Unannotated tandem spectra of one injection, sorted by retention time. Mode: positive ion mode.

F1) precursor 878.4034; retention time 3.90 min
308.1263|100%; 593.2628|28%; 309.1293|20%; 326.1377|15%; 594.2689|10%; 327.1390|4%; 595.2737|2%; 310.1306|2%

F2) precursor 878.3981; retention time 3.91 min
308.1257|100%; 309.1288|23%; 593.2640|21%; 326.1370|16%; 594.2665|10%; 595.2714|3%; 327.1387|2%

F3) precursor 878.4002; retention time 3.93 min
308.1258|100%; 593.2644|32%; 309.1271|24%; 326.1369|12%; 594.2684|11%; 310.1283|2%

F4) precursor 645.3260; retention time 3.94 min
645.3299|100%; 469.2935|62%; 470.2939|45%; 606.2059|17%; 256.8146|16%; 546.0964|15%; 515.0574|15%; 135.0007|15%; 395.1189|15%; 274.2086|14%; 605.0169|13%; 507.9352|12%; 249.0934|12%; 315.1373|12%; 219.1433|11%; 451.2737|11%; 506.7429|11%; 617.3239|11%

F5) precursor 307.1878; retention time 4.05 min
307.1855|100%; 305.2119|18%; 289.1291|12%; 305.2506|10%; 161.0969|10%; 291.2404|9%; 273.1822|7%; 274.2106|7%; 109.0652|7%; 124.9910|6%; 264.0466|6%; 305.0966|5%

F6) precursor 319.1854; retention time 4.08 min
319.1863|100%; 299.2477|11%; 303.2230|9%; 314.9687|8%; 299.1391|8%; 278.0245|7%; 198.8443|7%

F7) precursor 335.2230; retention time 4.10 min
335.2183|100%; 298.0576|8%; 310.9073|8%; 208.9947|8%; 133.1020|7%; 333.1598|7%; 179.1750|6%; 319.2222|6%; 137.0523|5%; 221.0901|4%; 333.2083|4%; 253.1963|4%

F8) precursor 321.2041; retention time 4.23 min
321.2040|100%; 305.2932|7%; 304.2319|6%; 319.2174|6%; 319.0154|4%

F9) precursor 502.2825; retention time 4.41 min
459.2489|100%; 441.2368|26%; 460.2513|16%; 443.2491|9%; 340.3066|9%; 442.2342|9%; 499.2936|8%; 484.2824|8%; 407.2499|7%; 303.2021|6%; 371.2220|6%; 445.4023|6%; 438.1316|6%; 415.2565|6%; 377.1696|6%; 383.1455|6%; 300.8369|6%; 352.8722|6%

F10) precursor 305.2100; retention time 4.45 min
305.2073|100%; 212.2327|9%; 91.0517|8%; 221.1144|7%; 276.8936|6%; 303.2008|5%; 271.2028|4%

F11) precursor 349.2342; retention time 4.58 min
349.2365|100%; 75.0241|11%; 293.2065|11%; 158.9599|10%; 322.9750|9%; 111.0778|9%; 305.2549|7%; 281.0118|6%; 327.1853|6%; 347.2528|6%; 301.2160|6%

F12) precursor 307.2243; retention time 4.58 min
307.2251|100%; 145.1056|15%; 171.1359|9%; 83.0870|9%; 95.0853|7%; 117.0699|7%; 255.0400|5%; 239.1125|5%; 80.9480|5%; 305.2418|4%

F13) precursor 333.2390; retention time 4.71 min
119.0829|100%; 333.2360|47%; 212.2349|44%; 120.0925|26%; 172.9468|25%; 115.9562|21%; 236.9858|20%; 79.0536|19%; 245.2309|18%; 145.1018|17%; 214.2531|17%; 121.0917|16%; 241.2690|16%; 331.1744|16%; 277.2166|15%; 289.1836|14%; 323.9474|13%; 331.2062|11%

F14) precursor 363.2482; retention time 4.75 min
363.2504|100%; 361.2687|22%; 245.1889|11%; 265.2522|11%; 301.1382|10%; 138.1025|10%; 109.0996|10%; 80.9459|8%; 359.2641|7%; 175.1129|7%; 211.1005|7%; 303.7451|7%; 317.1928|6%; 357.2391|6%; 361.2115|6%; 332.1744|5%; 359.1675|5%

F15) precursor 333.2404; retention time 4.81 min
333.2404|100%; 212.2355|4%; 221.1863|3%; 241.1029|3%; 240.2616|3%; 210.0826|3%; 241.2354|3%; 105.0709|3%; 219.0009|3%; 127.1087|2%; 309.1936|2%; 112.9660|2%

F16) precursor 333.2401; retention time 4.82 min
333.2414|100%; 272.8544|3%; 212.2366|3%; 219.2082|3%; 124.0811|3%; 258.8682|3%; 305.1424|2%; 331.2260|2%; 299.1752|2%

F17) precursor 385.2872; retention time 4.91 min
385.2905|100%; 272.1607|11%; 97.0431|10%; 325.8784|10%; 357.1852|10%; 307.2896|9%; 210.9961|9%; 337.1937|9%; 333.8322|8%; 351.2990|8%; 323.2664|8%; 329.2808|8%; 357.2306|7%; 287.1111|7%; 275.3110|6%; 383.3320|5%

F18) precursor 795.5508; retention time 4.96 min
795.5416|100%; 403.3298|14%; 706.9723|13%; 549.2375|12%; 622.2941|11%; 592.3630|11%; 547.9732|11%; 307.2567|10%; 511.3588|10%; 513.2219|10%; 513.2868|10%; 545.0035|9%; 621.1262|9%; 616.0858|9%; 217.0297|8%; 462.2116|8%; 636.1780|8%; 697.4804|8%

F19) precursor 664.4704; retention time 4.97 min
664.4662|100%; 659.3214|11%; 481.2561|11%; 589.5128|10%; 380.1845|9%; 332.1849|9%; 365.0361|9%; 385.2302|8%; 148.0028|8%; 322.9564|8%; 175.0079|8%; 491.8193|8%; 603.0649|8%; 311.2892|8%; 636.3675|8%; 141.0824|7%; 651.2382|7%; 217.1953|7%

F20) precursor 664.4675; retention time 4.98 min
664.4713|100%; 133.0796|10%; 208.9782|9%; 661.4313|9%; 551.9734|8%; 298.9507|8%; 500.3994|8%; 145.0679|7%; 595.2446|7%; 343.2191|7%; 473.3676|7%; 575.0175|7%; 617.0621|7%; 294.7860|6%; 299.1348|6%; 341.8998|6%; 451.1087|6%; 583.3237|6%

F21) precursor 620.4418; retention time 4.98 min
620.4404|100%; 540.0060|88%; 477.9886|31%; 558.0159|31%; 415.9791|18%; 246.9238|18%; 289.9409|18%; 311.9478|15%; 455.9842|14%; 267.9419|13%; 541.0106|12%; 475.9937|12%; 393.9637|11%; 227.9264|10%; 329.9600|10%; 372.9631|9%; 269.9393|8%; 309.9527|8%

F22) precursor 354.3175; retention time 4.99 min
331.3023|100%; 354.3161|67%; 332.3076|44%; 147.0812|38%; 77.0051|28%; 295.2812|28%; 313.3030|25%; 127.0938|21%; 99.0642|20%; 155.1768|15%; 113.0729|13%; 329.2896|13%; 121.0648|12%; 313.2665|12%; 159.1088|11%; 266.1790|11%; 335.2336|11%; 135.1143|10%

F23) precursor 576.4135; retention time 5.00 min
576.4183|100%; 345.2389|13%; 199.0271|12%; 470.7527|12%; 351.2191|11%; 509.0836|11%; 557.3718|11%; 512.3753|11%; 573.3773|11%; 454.7807|11%; 508.3806|10%; 319.2242|10%; 241.0436|10%; 195.1018|9%; 511.3172|9%; 309.9323|9%; 483.9614|9%; 555.2701|9%

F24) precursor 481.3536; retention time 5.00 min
481.3475|100%; 339.2498|43%; 479.3759|24%; 121.1049|13%; 410.3210|12%; 405.3389|12%; 290.2621|11%; 340.2283|11%; 383.3235|11%; 381.2840|11%; 125.0608|10%; 139.1504|10%; 234.0693|10%; 311.0185|10%; 346.2804|10%; 161.1309|10%; 323.2255|10%; 341.8760|10%

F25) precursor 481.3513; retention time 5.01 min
481.3549|100%; 339.2454|20%; 337.2272|15%; 445.3199|13%; 479.3723|12%; 151.1128|10%; 341.2231|10%; 194.1649|10%; 340.2504|10%; 413.2608|10%; 90.9796|10%; 421.3807|10%; 82.9420|9%; 149.1001|9%; 228.2342|9%; 287.2312|9%; 239.0731|9%; 271.1932|9%

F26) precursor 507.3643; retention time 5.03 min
507.3591|100%; 339.2568|53%; 505.3545|30%; 340.2489|17%; 327.1980|15%; 288.1601|14%; 317.2118|14%; 145.1057|13%; 140.0737|12%; 223.1633|12%; 490.4410|11%; 195.1338|11%; 505.4118|10%; 123.0798|10%; 339.2012|9%; 81.0700|9%; 313.9041|9%; 363.2785|9%

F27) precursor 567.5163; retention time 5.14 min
329.1592|100%; 565.5609|93%; 311.3206|71%; 565.4005|67%; 386.2534|61%; 431.7925|50%; 377.3640|47%; 80.9461|45%; 211.0949|44%; 327.3412|44%; 533.3206|42%; 419.2799|39%; 311.0675|37%; 337.1474|36%; 500.1234|36%; 237.2328|35%; 313.1230|34%; 518.2570|34%

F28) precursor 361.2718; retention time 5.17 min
361.2709|100%; 183.9942|9%; 359.3748|7%; 269.1459|7%; 173.1317|7%; 281.3015|6%; 282.2747|6%; 327.2321|6%; 342.3387|5%; 236.1994|4%; 223.1429|4%; 242.0980|4%; 253.0720|4%; 359.2738|4%; 151.0014|4%; 345.2349|4%; 344.8213|3%

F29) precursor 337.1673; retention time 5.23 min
337.1678|100%; 185.0127|41%; 189.0019|39%; 225.0426|39%; 181.0502|24%; 239.0617|21%; 191.0050|17%; 197.0102|16%; 335.1509|16%; 177.0116|15%; 174.9866|14%; 242.8426|14%; 269.0814|14%; 211.0752|13%; 292.2005|13%; 158.9741|13%; 170.9951|13%; 203.0051|13%

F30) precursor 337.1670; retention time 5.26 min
337.1657|100%; 170.9958|50%; 203.0179|38%; 225.0383|35%; 189.0064|35%; 174.9931|22%; 239.0548|20%; 335.1661|20%; 293.0990|16%; 200.9921|15%; 201.0191|14%; 195.0550|12%; 215.0189|12%; 137.0562|11%; 121.0993|11%; 255.2016|11%; 158.9953|10%; 185.0258|10%

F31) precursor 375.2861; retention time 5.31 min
375.2881|100%; 339.1682|7%; 359.2826|5%; 218.9566|5%; 225.0398|5%; 231.0277|5%; 196.9649|4%; 316.2749|4%; 319.7332|4%; 201.1346|4%; 182.9952|3%; 336.1565|3%; 181.0836|3%; 182.0165|3%; 333.1396|3%; 337.2021|3%; 211.0194|3%; 336.2547|3%

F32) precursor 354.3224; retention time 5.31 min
331.3030|100%; 354.3225|30%; 313.2837|21%; 117.0702|18%; 101.0398|16%; 137.1404|16%; 295.2800|15%; 336.3175|12%; 142.1242|10%; 111.0584|10%; 294.2955|9%; 114.1355|9%; 299.2657|9%; 193.1961|9%; 335.3082|9%; 93.0355|8%; 95.0167|8%; 113.0774|8%

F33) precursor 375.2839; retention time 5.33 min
109.1008|100%; 247.9438|91%; 313.2050|83%; 87.0432|74%; 133.0276|74%; 217.9946|74%; 338.1664|74%; 240.0110|67%; 337.2005|61%; 170.9902|59%; 373.3142|54%; 197.0102|52%; 373.1906|48%; 373.2748|39%

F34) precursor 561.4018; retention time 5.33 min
310.3095|100%; 282.2796|76%; 559.4498|57%; 337.2360|56%; 559.4066|52%; 558.3915|51%; 559.3528|30%; 133.0999|27%; 479.2628|27%; 282.1746|26%; 339.2552|26%; 184.8859|25%; 546.4292|25%; 185.0812|24%; 80.9455|24%; 281.2890|23%; 536.2314|23%; 559.5751|23%

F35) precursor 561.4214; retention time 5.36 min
559.3942|100%; 282.2749|33%; 337.2391|28%; 281.1726|27%; 310.3060|26%; 541.3920|24%; 517.4984|22%; 231.0515|18%; 289.2169|17%; 522.4354|17%; 415.3452|17%; 496.7885|17%; 195.1421|16%; 559.4898|16%; 133.0603|16%; 428.2041|16%; 191.0000|15%; 243.2184|15%

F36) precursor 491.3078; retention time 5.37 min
489.3558|100%; 491.3150|32%; 473.3608|20%; 321.2307|17%; 211.0657|15%; 488.3386|14%; 265.1599|14%; 397.3521|14%; 135.1154|14%; 151.1469|13%; 239.1925|13%; 475.3424|13%; 147.1205|12%; 179.9896|12%; 212.0780|12%; 261.1681|12%; 367.2558|12%; 133.1026|11%

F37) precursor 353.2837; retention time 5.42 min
331.3039|100%; 313.2859|48%; 135.1179|38%; 349.3089|34%; 313.3141|32%; 77.0047|30%; 285.0183|19%; 170.9902|18%; 251.2724|18%; 351.3068|18%; 227.1996|17%; 239.0437|14%; 305.2432|14%; 350.3217|14%; 147.0803|13%; 338.2332|13%; 351.0749|13%; 347.1960|13%

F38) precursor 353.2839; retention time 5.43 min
331.3049|100%; 147.0808|30%; 332.3043|30%; 313.2934|26%; 111.1195|16%; 196.0745|13%; 331.2702|13%; 269.1476|13%; 119.0828|13%; 194.9996|13%; 217.9922|11%; 85.0999|11%; 99.0661|11%; 291.1530|10%; 292.1585|10%; 328.8804|10%; 101.0470|10%; 113.0745|10%

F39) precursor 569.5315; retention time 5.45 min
569.5309|100%; 566.4386|6%; 567.3398|5%; 567.4044|5%; 527.3040|5%; 533.3315|5%; 567.2913|4%; 284.2943|4%; 551.5225|4%; 535.3295|4%; 533.4521|4%; 203.1004|3%; 282.3063|3%; 550.4562|3%; 239.2378|3%; 269.1786|3%; 282.2711|3%; 88.1107|3%

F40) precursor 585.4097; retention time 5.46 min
361.2306|100%; 585.4112|64%; 362.2349|16%; 583.2570|9%; 299.1425|6%; 327.2278|6%; 316.1364|5%; 505.2910|5%; 583.4122|5%; 217.1955|4%; 140.0759|4%; 447.4061|4%; 490.8623|3%; 582.3622|3%; 363.2340|3%; 583.3064|3%; 281.2487|3%; 132.9092|3%

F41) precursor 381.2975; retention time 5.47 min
381.2972|100%; 357.1931|13%; 339.1814|10%; 338.3412|6%; 170.9942|5%; 337.1678|5%; 203.0244|3%; 335.1512|3%; 379.3036|3%; 189.0054|3%; 360.1967|3%; 199.0062|3%; 359.1950|2%; 185.0093|2%; 224.1041|2%; 190.9986|2%; 183.0446|2%; 225.0955|2%

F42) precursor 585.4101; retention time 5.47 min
361.2327|100%; 585.4116|62%; 362.2357|18%; 583.3913|4%; 363.2385|3%; 269.1501|3%; 337.2320|2%

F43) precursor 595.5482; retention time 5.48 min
595.5463|100%; 577.5411|16%; 578.5459|6%; 391.2013|5%; 575.4608|5%; 403.3572|4%; 593.4203|3%; 579.5433|3%; 577.4741|2%; 339.1858|2%; 575.4218|2%; 279.2397|2%; 133.1033|2%; 392.2021|2%; 91.0560|2%; 317.2494|2%; 593.3611|2%; 118.0741|2%

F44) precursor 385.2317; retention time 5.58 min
385.2335|100%; 338.3395|16%; 97.1001|9%; 382.9614|6%; 341.9914|6%; 181.1185|6%; 366.2011|6%; 383.2669|5%; 111.0779|5%; 257.2383|5%; 368.3864|4%; 332.2706|4%; 226.2149|4%

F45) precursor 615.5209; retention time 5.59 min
299.2583|100%; 613.4377|56%; 281.2526|29%; 337.2351|20%; 335.2225|18%; 599.4771|18%; 235.2402|17%; 165.1609|16%; 339.2543|16%; 169.1257|15%; 282.2479|14%; 475.1906|14%; 101.0596|14%; 497.2505|14%; 539.9996|13%; 301.2642|13%; 399.3162|13%; 495.3771|13%

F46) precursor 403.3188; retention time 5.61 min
403.3219|100%; 336.9839|15%; 284.2595|10%; 161.1272|10%; 330.9175|10%; 151.1123|10%; 268.1619|10%; 375.7504|9%; 203.0573|9%; 293.2504|9%; 360.3241|8%; 159.9718|8%; 316.7553|8%; 357.8218|8%; 256.2586|7%; 259.1968|7%; 356.3341|7%; 304.0474|7%

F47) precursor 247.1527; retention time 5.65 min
124.0875|100%; 206.1389|22%; 221.1514|14%; 222.1180|9%; 212.1474|9%; 203.1412|8%; 194.1347|7%; 212.0828|7%; 189.1089|6%; 80.9481|6%; 125.0889|6%; 207.1418|6%; 239.1078|5%; 200.0273|5%; 199.0589|4%; 166.0996|4%

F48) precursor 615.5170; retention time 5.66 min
299.2594|100%; 613.4412|85%; 281.2478|75%; 337.2358|59%; 300.2567|42%; 336.2196|36%; 577.3253|36%; 339.2362|36%; 263.2307|34%; 179.1441|27%; 613.3732|25%; 157.1194|24%; 324.2358|23%; 338.2333|23%; 577.4995|23%; 296.2400|20%; 389.9818|20%; 151.1128|19%

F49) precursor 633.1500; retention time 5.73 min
633.1489|100%; 631.4821|11%; 286.0104|9%; 373.0880|8%; 629.4734|7%; 447.1226|7%; 344.1030|7%; 630.2453|7%; 446.1129|7%; 331.0973|6%; 333.2435|6%; 521.3792|6%; 332.0900|6%; 185.0932|5%; 123.1193|5%; 299.1442|5%; 345.0123|5%; 372.0971|5%

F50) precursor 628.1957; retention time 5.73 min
371.1016|100%; 331.1034|92%; 355.0718|88%; 343.1039|46%; 223.0658|39%; 445.1175|29%; 372.1020|25%; 299.0609|24%; 357.0684|21%; 332.1145|19%; 285.0137|18%; 430.0896|16%; 446.1151|14%; 359.0318|14%; 299.1223|13%; 625.0391|12%; 281.0540|11%; 363.1600|11%

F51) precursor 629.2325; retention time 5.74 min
331.1031|100%; 629.2354|51%; 343.1005|27%; 332.1070|19%; 371.0997|16%; 355.0667|15%; 344.1090|14%; 627.4057|7%; 333.1075|6%; 359.0372|5%; 342.0247|4%; 361.1155|4%; 243.0694|4%; 300.1233|4%; 211.0945|4%; 374.1316|4%; 573.2635|4%; 295.1151|3%

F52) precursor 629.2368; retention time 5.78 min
331.1018|100%; 629.2357|96%; 343.1039|52%; 332.1056|19%; 344.1057|18%; 371.0960|9%; 391.3129|8%; 359.0886|7%; 555.1113|6%; 283.1043|6%; 335.2199|6%; 372.1116|5%; 393.2173|5%; 582.2386|5%; 194.0876|5%; 309.1251|5%; 375.2999|5%; 563.3254|5%

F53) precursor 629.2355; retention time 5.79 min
331.1028|100%; 629.2371|41%; 343.1003|34%; 332.1039|23%; 332.0555|6%; 344.1036|6%; 410.2126|6%; 486.0620|5%; 309.1264|5%; 333.1043|5%; 286.2263|5%; 397.1630|5%; 627.2767|5%; 343.0676|5%; 269.0802|4%; 561.4053|4%; 95.0899|4%; 346.0104|4%

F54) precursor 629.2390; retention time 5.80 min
331.1023|100%; 629.2360|39%; 343.1025|30%; 344.1068|15%; 332.0991|11%; 333.1336|7%; 307.2690|7%; 219.1436|7%; 322.9677|6%; 353.2354|6%; 375.1931|5%; 627.4333|5%; 107.9642|5%; 350.2723|5%; 462.9875|5%; 333.1029|5%; 375.3055|5%; 426.7646|5%

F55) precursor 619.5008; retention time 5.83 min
617.4755|100%; 540.0071|27%; 339.2527|20%; 477.9907|14%; 475.9915|10%; 558.0138|10%; 541.0012|9%; 337.2318|8%; 413.9781|8%; 617.4109|7%; 616.4603|7%; 455.9857|6%; 338.2328|6%; 415.9782|5%; 340.2549|5%; 229.9218|5%; 353.9548|4%; 267.9422|4%

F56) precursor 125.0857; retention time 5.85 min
124.0868|100%; 125.0872|15%

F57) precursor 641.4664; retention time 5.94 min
641.4697|100%; 361.2299|78%; 325.2118|20%; 639.4672|12%; 277.1365|12%; 638.4313|12%; 198.8579|11%; 639.4081|11%; 517.7767|11%; 551.6228|11%; 175.0317|10%; 567.4292|10%; 546.9926|10%; 555.3051|10%; 584.7249|10%; 464.6789|9%; 605.4843|9%; 370.1946|9%

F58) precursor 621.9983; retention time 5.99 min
619.4891|100%; 620.4976|38%; 339.2486|37%; 540.0074|34%; 558.0176|19%; 477.9981|11%; 413.9760|9%; 541.0132|6%; 333.9478|6%; 455.9854|6%; 351.9615|6%; 618.4742|6%; 245.9364|5%; 331.9551|5%; 352.9377|4%; 289.9481|4%; 340.2470|4%; 475.9882|4%

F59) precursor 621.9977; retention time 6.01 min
619.4920|100%; 620.4921|51%; 540.0052|42%; 339.2534|35%; 477.9916|16%; 558.0135|16%; 455.9844|11%; 331.9526|10%; 415.9719|8%; 475.9878|8%; 206.9701|7%; 353.9506|7%; 340.2504|7%; 541.0116|7%; 352.9427|7%; 393.9686|6%; 245.9359|5%; 287.9405|5%

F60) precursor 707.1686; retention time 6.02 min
707.1691|100%; 373.0983|9%; 297.0836|6%; 371.1015|5%; 357.0686|5%; 703.4067|4%; 227.0338|4%; 374.1004|4%; 283.8464|4%; 647.4231|3%; 225.0669|3%; 287.0576|3%; 375.0848|3%; 430.0947|3%; 299.0733|3%; 432.0804|3%; 225.0502|2%; 427.2703|2%

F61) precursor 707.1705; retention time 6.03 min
707.1704|100%; 223.0683|5%; 358.0513|3%; 355.0662|3%; 299.0739|2%; 375.0998|2%; 82.9435|2%; 356.0742|2%; 374.7443|2%; 446.1168|2%; 357.0930|2%; 376.7285|2%; 372.0957|2%; 287.0119|2%; 353.2798|2%; 359.0675|2%; 429.0908|2%; 693.3743|2%

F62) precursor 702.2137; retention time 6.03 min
355.0730|100%; 445.1147|67%; 371.1022|52%; 356.0727|33%; 429.0890|33%; 447.1218|31%; 372.1084|25%; 299.0616|24%; 266.9967|22%; 446.1180|21%; 297.0798|20%; 298.0798|20%; 281.0539|19%; 431.0892|19%; 341.0154|19%; 641.4828|19%; 559.5149|18%; 282.0515|17%

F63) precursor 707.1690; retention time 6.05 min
707.1710|100%; 357.0669|5%; 297.0779|3%; 356.0717|3%; 371.1014|3%; 447.1355|3%; 418.8333|3%; 266.9965|3%; 430.0847|3%; 603.7993|3%; 212.2054|2%; 395.1677|2%; 429.0938|2%; 225.0434|2%; 381.2895|2%; 223.0676|2%; 359.0218|2%; 276.1540|2%

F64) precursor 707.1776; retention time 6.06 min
707.1693|100%; 373.1014|12%; 297.0866|6%; 431.0811|6%; 355.0625|5%; 668.5029|4%; 299.0607|4%; 371.1197|4%; 447.1139|4%; 223.0598|4%; 499.4914|4%; 357.4160|3%; 449.1337|3%; 646.3842|3%; 140.9796|3%; 96.9193|3%; 356.0720|3%; 281.2122|3%

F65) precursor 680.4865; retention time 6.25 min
663.4443|100%; 495.2766|53%; 551.3401|53%; 607.3976|46%; 447.1778|40%; 257.9555|35%; 284.9708|35%; 151.0795|34%; 678.4252|34%; 678.9230|33%; 80.9469|32%; 264.8621|32%; 368.9336|32%; 567.3539|32%; 114.8921|31%; 223.0959|31%; 284.8179|31%; 535.1302|31%

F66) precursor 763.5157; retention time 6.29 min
101.0696|100%; 179.0012|14%; 551.3157|12%; 587.2018|12%; 335.9088|12%; 504.2344|12%; 648.8103|12%; 510.0788|11%; 273.9937|11%; 578.9911|11%; 148.9816|10%; 341.2123|10%; 269.8631|10%; 680.9188|9%; 434.7213|9%; 184.9793|9%; 329.0829|9%; 369.2402|9%

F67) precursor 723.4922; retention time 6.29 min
685.4358|100%; 686.4360|35%; 663.4526|14%; 687.4379|8%; 664.4595|6%; 495.2639|5%; 607.3928|5%; 551.3303|4%; 552.3347|3%; 608.3973|2%; 703.4446|2%; 666.4534|2%; 496.2605|2%; 513.8856|2%

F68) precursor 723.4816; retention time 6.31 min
685.4353|100%; 686.4346|28%; 663.4534|13%; 664.4576|7%; 551.3307|6%; 687.4382|5%; 607.3948|4%; 685.3642|3%; 665.4601|3%

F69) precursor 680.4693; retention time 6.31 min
663.4534|100%; 551.3351|56%; 495.2691|50%; 664.4437|40%; 607.3931|39%; 665.4566|27%; 677.4418|19%; 509.1108|16%; 399.2215|15%; 488.7097|15%; 608.4081|15%; 651.3844|15%; 244.9226|15%; 641.0191|14%; 239.0889|13%; 301.1159|13%; 552.3418|13%; 384.7373|13%

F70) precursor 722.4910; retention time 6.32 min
685.4379|100%; 686.4385|28%; 663.4487|16%; 551.3281|13%; 607.3874|8%; 664.4526|7%; 439.1991|5%; 703.4474|4%; 495.2641|4%; 608.3939|4%; 687.4417|3%; 256.8168|3%; 327.0692|3%; 383.1506|2%; 496.8872|2%; 543.1072|2%; 657.1871|2%; 508.8076|2%

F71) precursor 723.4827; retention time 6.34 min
685.4349|100%; 686.4373|23%; 663.4522|14%; 551.3317|7%; 664.4639|5%; 703.4424|4%; 607.3892|3%; 685.3520|3%; 439.2004|3%; 495.2646|2%

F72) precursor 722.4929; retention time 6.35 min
685.4332|100%; 686.4361|27%; 663.4565|26%; 664.4584|17%; 607.3868|10%; 551.3234|6%; 665.4686|5%; 552.3352|5%; 687.4440|5%; 495.2633|4%; 501.3110|3%; 608.4013|3%; 165.0856|3%; 486.2822|3%; 665.2372|3%; 493.0056|3%; 512.2142|3%; 493.9220|3%

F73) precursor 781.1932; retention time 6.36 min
781.1881|100%; 355.0734|23%; 433.9201|14%; 465.2015|13%; 445.1279|13%; 447.1150|12%; 417.9390|12%; 622.6306|10%; 352.7939|10%; 370.9836|10%; 438.8769|10%; 542.6070|10%; 256.8131|10%; 363.2815|10%; 443.7695|10%; 618.8674|10%; 653.5797|10%; 216.0997|9%

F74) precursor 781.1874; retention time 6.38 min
781.1851|100%; 371.1049|9%; 373.1019|6%; 357.0633|5%; 355.0681|4%; 297.0900|4%; 299.0578|4%; 614.1298|3%; 667.5490|3%; 779.0015|3%; 446.1175|3%; 224.0690|3%; 360.0300|3%; 369.1273|3%; 305.9292|3%; 356.0550|3%; 207.0275|2%; 374.1015|2%

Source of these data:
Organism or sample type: Homo sapiens
MS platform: maXis
Study: DrugMetabolism
Repository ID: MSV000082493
